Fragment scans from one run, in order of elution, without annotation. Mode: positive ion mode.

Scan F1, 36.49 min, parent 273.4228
strong (>30%): 232.054 214.148 203.055

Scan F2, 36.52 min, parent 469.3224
strong (>30%): 317.110 273.137
medium (5-30%): 318.116 274.117
weak (<5%): 451.362 317.257 309.992

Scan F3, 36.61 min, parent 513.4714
strong (>30%): 317.202
medium (5-30%): 361.146 345.183 331.158 318.202
weak (<5%): 507.555 317.382

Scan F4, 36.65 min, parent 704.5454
strong (>30%): 644.251
medium (5-30%): 645.232 644.419
weak (<5%): 701.563 691.337 686.895 686.234 685.416 662.202 661.388 661.259 645.399 635.496 634.230 633.288 612.251 602.318 601.307 599.120 598.245 562.215 561.225 504.280 496.240 488.256 460.135 442.217

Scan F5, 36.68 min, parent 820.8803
strong (>30%): 811.277 803.571 802.310 790.743 788.229 785.509 784.206 770.274 763.494 760.295 759.618 741.229 729.348 725.493 724.243 718.274 716.172 704.275 646.306 642.183 626.307 596.779 501.211 464.055 432.336 378.180 352.086
medium (5-30%): 742.430 730.430 692.876 667.431 549.211 475.117 414.118 290.117 285.242

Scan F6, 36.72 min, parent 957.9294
strong (>30%): 939.869 939.509 938.905 936.744 925.243 924.368 898.221 897.558 872.405 861.243 830.248 807.306 805.279 795.292 768.306 752.181 751.337 680.258 646.305 597.305 591.399 534.148 460.273 440.242 366.805
medium (5-30%): 940.398 925.415 783.996 661.211 644.587 639.117 561.336 558.242 544.055 422.087 404.148

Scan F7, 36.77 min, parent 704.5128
strong (>30%): 644.270
medium (5-30%): 661.250 645.238 644.433 561.206
weak (<5%): 701.581 695.118 686.245 660.268 646.213 645.474 633.271 626.253 616.347 586.234 584.213 573.244 562.236 512.211 489.144 488.137 462.067 460.141 450.836

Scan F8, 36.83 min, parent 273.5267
strong (>30%): 255.144 254.236

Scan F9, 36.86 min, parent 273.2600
strong (>30%): 235.242
weak (<5%): 212.105

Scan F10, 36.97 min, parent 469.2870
strong (>30%): 273.148
medium (5-30%): 318.182 317.146 274.122
weak (<5%): 451.185 414.274 270.993

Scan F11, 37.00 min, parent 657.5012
strong (>30%): 639.286
medium (5-30%): 640.215 639.472 638.744 637.805 630.930 625.270 621.985 621.313 606.391 604.248 603.274 595.243 579.310 537.151 497.142 496.168 479.153 478.222 448.086 307.086 291.060 289.975 272.951
weak (<5%): 641.212 616.743 609.242 596.862 582.211 503.086 459.148 457.149 449.750 370.180 248.037 231.086

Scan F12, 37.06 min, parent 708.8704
strong (>30%): 699.316 691.479 691.226 690.678 690.396 690.203 676.426 676.245 675.253 672.237 662.327 648.246 639.993 632.372 632.151 630.298 623.234 622.836 612.198 601.180 598.255 589.087 580.169 579.143 562.145 555.406 476.180 450.212 435.083 434.025 332.250 297.086 271.867 233.082
medium (5-30%): 631.367 556.481

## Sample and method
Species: Salinispora
MS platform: amaZon X
Preparation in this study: Crude extracts of Salinispora cultures analysed by LC-MS/MS in positive mode on an amaZon X ion-trap instrument.
Method: positive mode, amaZon X ion trap
Material: crude extract of culture
Title: Salinispora species from Brazil
Accession: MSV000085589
